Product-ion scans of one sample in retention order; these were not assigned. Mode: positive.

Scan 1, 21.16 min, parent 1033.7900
561.2504	13
562.2184	4
629.2224	40
630.2401	17
754.0660	16
755.0745	9
839.2958	6
893.1732	8
907.2776	100
908.2842	49

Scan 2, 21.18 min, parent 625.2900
177.0658	18
220.9658	18
223.1313	4
255.1426	8
265.1331	25
283.0289	6
299.0948	34
309.0674	18
327.1774	13
343.0179	51
353.1746	8
371.2759	13
386.8174	4
397.0653	9
405.3980	5
415.2734	100
431.2084	4
449.3340	7
493.2280	11
519.0641	5
537.3113	32
581.3561	32

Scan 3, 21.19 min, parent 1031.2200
613.2767	12
750.3247	3
751.1921	5
752.2546	4
891.1864	100
892.3491	63
905.2487	4
906.3533	5
997.3864	5
998.4348	3
1011.7670	4
1012.4492	7

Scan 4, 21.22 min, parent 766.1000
489.1749	45
490.2152	18
491.2646	7
516.2838	4
517.2726	26
518.3958	8
519.3990	8
521.3921	4
575.4023	23
576.4667	65
577.5601	100
593.6944	6
603.5093	13
604.5536	4
607.2520	17
608.2819	4
662.2429	4
729.1581	3
731.0325	4
746.6350	10
747.3215	20
748.1972	39
749.1368	20

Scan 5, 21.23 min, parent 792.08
283.3130	6
469.2643	4
489.1049	4
493.4418	10
495.3931	6
497.1684	3
511.1544	7
521.3303	6
524.3517	5
561.4971	5
576.9343	5
577.6241	14
593.3052	4
601.6566	9
602.5006	74
603.5040	100
606.3530	6
611.2958	4
644.5815	3
645.3973	3
650.5674	3
716.7084	3
735.4586	4
746.6181	4
756.3628	7
760.2386	6
765.9415	5
773.4827	22
774.3046	44
775.3173	35
790.4328	5

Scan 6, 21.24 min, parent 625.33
177.0583	16
221.1036	19
255.1584	8
265.0459	22
267.1509	3
283.1552	4
299.1964	39
309.1346	17
327.1918	12
339.2408	9
343.0934	57
353.1232	12
371.2870	14
397.1572	5
405.2933	6
415.1623	100
449.2834	6
493.3160	10
537.3661	34
581.2635	28
607.0026	7

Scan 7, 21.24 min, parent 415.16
130.9096	5
133.0204	97
177.0643	81
195.1557	6
201.1705	6
219.0069	4
221.1147	60
223.0348	5
265.0959	18
283.2239	14
309.1790	57
327.1563	100
353.1905	5
371.2771	50
397.0918	17

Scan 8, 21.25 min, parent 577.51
163.1110	4
165.1195	5
221.1920	5
239.1492	24
240.2299	4
247.1908	23
248.2785	4
265.1367	100
266.2670	16
297.3143	3
313.3584	6
321.3580	8
323.0969	4
447.2181	3
503.4751	11
559.2184	70
560.1559	25

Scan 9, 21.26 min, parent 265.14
81.0062	22
91.0091	5
95.0514	44
95.9179	4
109.0311	28
111.0856	11
121.1075	42
123.1313	26
135.0748	41
136.8569	17
149.0958	30
151.1460	55
153.0425	28
163.1914	14
165.0700	4
174.9407	4
177.0580	39
247.2861	100
248.2811	8

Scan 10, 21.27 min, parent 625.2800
176.9992	16
221.1667	25
223.1527	5
255.2355	8
265.0296	19
283.1650	4
299.1640	49
309.1071	23
327.1874	12
343.1503	59
353.1126	11
371.1443	11
397.0421	4
405.3177	7
415.1992	100
449.3466	5
493.3077	9
519.1060	5
537.3397	28
581.3345	35

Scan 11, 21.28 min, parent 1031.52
561.2856	3
613.2943	5
629.2072	15
752.4100	5
753.3519	5
754.2329	7
891.2778	100
892.2527	56
905.2242	5
906.6177	7
907.3079	13
999.0486	3
1012.2805	4
1013.4108	5

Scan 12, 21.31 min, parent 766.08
467.2456	3
489.2057	41
490.2804	15
491.3245	4
517.2603	18
518.3917	10
519.2367	3
575.4877	88
576.4523	100
577.4964	20
593.4127	4
603.4477	5
604.4412	4
607.3207	8
608.3502	4
729.4042	7
730.3528	6
746.6366	33
747.2789	44
748.1215	47
749.3622	4

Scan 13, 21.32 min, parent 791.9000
270.9868	3
283.1906	3
399.2501	5
463.2795	3
493.3505	8
511.2405	4
521.4439	5
523.3718	6
529.5312	4
557.2075	5
575.3055	9
576.4133	4
577.4993	8
601.4383	52
602.5014	100
603.6232	17
615.5353	4
629.2539	6
670.5478	4
717.4246	13
718.8280	4
730.2939	5
731.5034	11
745.5074	18
746.4966	6
748.6277	8
756.1956	13
760.4130	10
761.4933	5
772.2960	14
773.2410	75
774.1823	63
775.3146	4
778.6354	4
779.5693	7
782.8295	7

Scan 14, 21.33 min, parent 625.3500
177.0226	18
221.0684	22
223.1325	6
255.2227	8
265.0791	23
283.1816	3
299.0400	46
309.0738	22
327.1974	15
339.1758	8
343.2365	60
353.0804	15
371.1771	15
397.2599	9
405.4180	7
415.2119	100
449.3495	8
493.3154	9
519.2758	4
537.3294	34
581.2748	35
607.2659	3

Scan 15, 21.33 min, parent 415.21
117.0065	3
133.0645	98
134.9948	4
161.0244	3
175.1372	11
177.1163	100
194.7887	4
220.9613	48
239.1697	16
265.1607	41
283.2324	13
308.9943	20
327.1885	45
353.1030	11
371.2195	27
397.0091	23

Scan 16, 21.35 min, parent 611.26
177.1291	19
221.0185	22
241.0677	7
265.1061	29
285.0578	34
309.0111	19
327.2653	11
329.0540	67
353.2128	9
371.1937	12
391.2867	5
397.0924	7
415.2632	100
435.3643	9
479.2761	10
495.1413	4
496.4094	3
523.3063	35
567.3474	29
593.2355	5

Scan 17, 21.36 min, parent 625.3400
177.0571	25
221.0637	28
255.2118	17
265.1372	21
283.0508	11
299.1208	66
309.1100	32
327.2748	19
342.9953	67
353.0917	22
371.1435	25
397.2422	14
405.4506	8
415.2101	100
449.3673	11
493.1945	18
519.2697	4
537.3376	54
581.2966	61

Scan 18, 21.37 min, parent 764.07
416.2238	3
467.3356	3
489.1921	58
490.3013	5
515.2466	11
517.3630	18
573.3686	34
574.4933	100
575.5213	23
663.3315	6
686.6230	3
728.2242	4
744.2888	8
745.3139	35
746.1671	49
747.1097	10

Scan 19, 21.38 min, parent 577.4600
163.1860	7
165.0836	9
175.1791	4
177.2241	4
179.1824	4
195.1593	4
221.2702	5
239.0293	37
240.1249	8
245.2942	5
247.2756	24
248.3148	3
249.2169	4
263.2225	7
265.2679	100
266.2517	17
313.3185	14
314.2169	11
319.1934	9
320.1904	12
321.2842	12
447.2949	4
502.3365	7
503.5368	28
504.6666	4
559.2596	75
560.2968	24

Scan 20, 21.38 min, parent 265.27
78.8789	4
81.0299	14
83.1120	10
95.0653	26
97.0846	3
106.0850	3
107.1178	10
109.0459	21
111.0744	6
121.0013	23
123.1085	15
125.0085	3
135.0223	52
135.9361	6
151.0440	14
153.0751	24
163.1459	14
166.9804	10
178.8871	9
192.1216	3
247.1436	100
248.1853	20

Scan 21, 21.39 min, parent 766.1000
417.1920	3
489.2740	17
490.2255	6
517.4190	8
575.4739	82
576.4848	100
593.4941	3
729.1409	7
730.2767	6
746.3935	30
747.1425	66
748.0905	49

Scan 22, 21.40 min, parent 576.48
171.2099	9
175.0490	8
184.9887	7
189.2370	8
191.1737	13
203.0213	10
207.0225	4
239.2061	34
240.2101	3
243.2996	6
246.0353	10
246.8203	6
255.3032	5
263.1252	72
264.1051	11
265.2998	14
273.1635	7
274.2713	5
284.3570	4
301.0547	11
313.2919	100
314.3194	61
315.2346	12
319.1533	33
320.1703	30
335.2887	10
336.3313	8
403.3902	5
404.2654	5
442.3223	7
484.1616	5
501.1418	10
501.7658	6
519.6787	4
520.5769	7
528.7504	4

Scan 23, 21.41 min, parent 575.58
156.9353	3
161.1255	4
163.1859	6
171.0791	4
175.1340	12
177.1570	8
189.1606	7
199.1451	3
221.1503	5
237.2483	5
239.0703	23
243.0865	8
244.2415	6
245.1893	10
261.1466	4
263.1622	46
264.1056	6
277.1854	5
283.1543	4
292.2397	4
301.1668	5
311.3777	3
312.3198	5
313.2330	100
314.3335	64
315.3294	6
319.2579	30
320.2634	3
447.2700	3
501.4118	17
502.4770	6
519.5600	3
557.3284	8
559.1964	34

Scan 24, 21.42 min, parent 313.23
88.9265	9
95.1070	40
97.0760	31
102.0296	12
103.0144	10
109.0923	100
122.8933	27
124.1628	14
126.1122	8
128.9414	9
135.0106	7
137.0969	47
138.1117	36
150.9771	60
165.0851	29
166.8924	13
179.0900	13
186.8638	8
201.2520	8
221.1962	25
240.0292	6
257.1602	86
258.1240	77

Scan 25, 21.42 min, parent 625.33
177.1034	19
221.1253	23
223.0633	4
239.1637	3
255.1268	7
265.1238	27
283.1176	3
299.1393	43
309.0432	20
327.2271	15
339.2056	4
343.0509	64
353.1242	12
371.2026	13
397.2379	9
405.2842	7
415.2629	100
430.9260	3
449.2602	8
493.2373	8
518.9156	4
537.3334	33
581.2418	37
607.2292	3

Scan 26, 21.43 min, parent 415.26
131.1054	5
133.0234	100
175.0803	4
177.0890	56
218.9950	4
221.1114	33
223.0513	3
265.1271	19
283.1731	14
309.1136	15
327.2653	39
371.2137	40
397.1867	11

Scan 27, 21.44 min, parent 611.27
177.0382	15
221.1224	22
223.0530	4
241.1216	5
265.0187	26
267.2144	5
283.2418	3
285.1624	44
309.0790	26
327.2764	10
329.0036	58
353.1727	12
371.3008	9
391.2778	6
397.2213	10
415.2431	100
435.2975	5
460.7888	4
479.2343	13
505.0657	4
522.7465	5
523.3655	30
567.3462	43
593.0478	4

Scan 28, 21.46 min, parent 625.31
177.0924	17
221.1498	19
255.2159	7
265.0860	20
299.1465	51
309.1339	23
327.3058	12
343.1261	56
353.1631	11
371.2086	8
397.2983	8
405.3581	6
415.2849	100
449.3123	6
493.3537	9
518.9116	8
537.2916	32
581.2958	31

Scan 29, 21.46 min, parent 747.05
313.2526	17
314.1641	8
317.0878	4
335.1821	7
415.1237	6
416.4800	3
417.3253	5
435.0684	4
469.4439	4
473.1327	4
489.3472	5
491.3906	4
529.0053	4
551.4437	67
552.5231	34
553.5508	6
561.5146	5
573.4987	100
574.4619	96
575.5356	52
591.4276	8
592.6158	7
629.2735	4
630.2215	5
633.6032	3
668.6107	4
674.3403	3
699.6354	3
700.7112	6
713.0847	3
715.0629	4
727.6212	12
728.3651	42
729.3768	21
730.2918	10
745.5381	5

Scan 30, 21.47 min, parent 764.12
489.2108	23
515.2066	3
517.4266	6
573.4643	46
574.4494	100
575.4270	12
593.3751	3
728.2542	6
744.1550	6
745.0489	48
746.1074	44

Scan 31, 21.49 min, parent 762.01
333.1913	6
412.9661	5
414.0323	4
467.3069	3
489.2812	13
571.4006	62
572.4261	100
573.5368	8
581.3384	3
663.4071	4
684.0950	3
725.4648	8
726.3096	8
742.4172	14
743.1553	59
744.1026	48
745.1586	4

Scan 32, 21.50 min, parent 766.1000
417.1273	5
489.2841	11
490.2524	4
517.2006	4
575.4036	100
576.4344	58
593.3950	9
594.4222	3
729.3386	5
730.3093	4
746.2853	12
747.0643	82
748.1212	29

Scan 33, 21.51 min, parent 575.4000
163.0063	18
163.9162	6
165.1436	11
175.1165	44
177.1506	8
179.0807	10
188.9320	11
191.1717	9
213.0708	20
215.1870	7
221.0966	6
223.1425	6
226.9728	9
239.2382	51
240.0277	11
245.2799	44
246.2815	18
260.9893	8
263.1559	73
265.3027	6
283.1955	8
297.3201	7
301.3094	36
313.2986	100
314.2355	94
315.3026	32
316.2944	18
317.1798	18
319.2842	60
320.2884	11
361.2189	14
483.4071	8
484.5818	6
501.6650	18
502.5853	14
519.8297	9

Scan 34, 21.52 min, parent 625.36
177.1135	20
221.1291	20
223.1226	5
255.2159	7
265.1346	28
267.1795	4
283.2013	6
299.1518	46
309.0519	21
311.2204	4
327.2613	15
339.3977	5
343.2079	66
353.0681	11
371.2007	14
397.1727	8
405.4079	6
415.2698	100
431.0347	4
449.3800	9
493.4856	6
519.1609	4
537.2704	47
581.3756	37
607.1979	6

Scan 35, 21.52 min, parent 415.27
133.0899	65
135.0479	5
175.1039	18
177.0793	100
195.0095	4
221.0704	49
265.0277	27
309.1642	16
311.1978	4
327.2307	45
353.3270	7
371.3089	29
397.2738	6

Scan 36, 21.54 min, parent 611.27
177.0672	22
221.0958	22
241.0933	9
265.0391	24
285.1456	39
309.1471	19
327.1525	10
329.0654	59
352.9828	15
371.1879	12
391.3414	6
397.1399	5
415.2153	100
435.3558	7
479.3689	9
505.1142	3
523.3430	41
567.3190	33

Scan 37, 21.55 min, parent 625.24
177.0655	17
219.0009	3
221.0795	18
255.1248	9
265.0093	19
299.1883	43
309.0758	26
327.1447	14
343.1287	56
353.2076	12
371.2177	12
386.9044	4
397.1205	5
405.3633	6
415.2085	100
449.2267	7
493.2991	7
518.9764	4
537.3043	35
581.3013	38

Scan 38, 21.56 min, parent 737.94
235.1348	21
256.3182	16
315.2518	12
334.7779	12
353.1165	21
445.4944	15
483.3792	15
489.1116	17
491.3282	11
495.5249	18
500.6074	15
509.3110	13
535.5135	12
546.3776	12
547.3508	78
548.4410	100
549.4213	96
557.4330	13
564.7009	16
581.4445	14
582.6961	15
594.6353	14
597.3142	19
607.1188	32
654.7118	18
656.5658	12
663.1500	12
667.4547	15
677.3622	20
678.4005	19
701.8784	13
706.7926	26
717.0070	11
718.6939	92
719.5529	65
720.2996	54

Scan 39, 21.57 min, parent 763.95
489.2862	5
573.4427	100
574.4375	22
727.1939	6
744.2259	8
745.0373	71
746.1466	8

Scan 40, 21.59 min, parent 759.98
281.0720	5
282.2576	6
293.1942	5
305.2486	11
313.2036	3
346.8827	5
388.1991	4
457.3129	4
476.2889	4
496.2229	4
503.3815	9
521.0115	4
561.1731	4
569.5525	8
570.5831	7
571.5112	100
579.4283	8
581.2899	4
586.6207	3
602.8408	3
617.2173	4
620.6263	3
631.3974	5
636.3419	4
674.4213	3
696.5310	3
700.6193	5
713.6982	4
714.8140	6
715.5494	7
725.5323	8
738.9137	4
740.7177	16
741.8149	19
742.9830	51
750.3815	6

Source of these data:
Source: Ostreococcus marinus
Instrument: LTQ XL
Preparation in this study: Total lipid extracts of phytoplankton cultures analysed by LC-MS on an LTQ XL in positive ion mode.
Run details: method: LTQ XL, positive mode; extract: total lipid extract
Title: Eukaryotic marine phytoplankton cultures total lipid extracts positive mode
MassIVE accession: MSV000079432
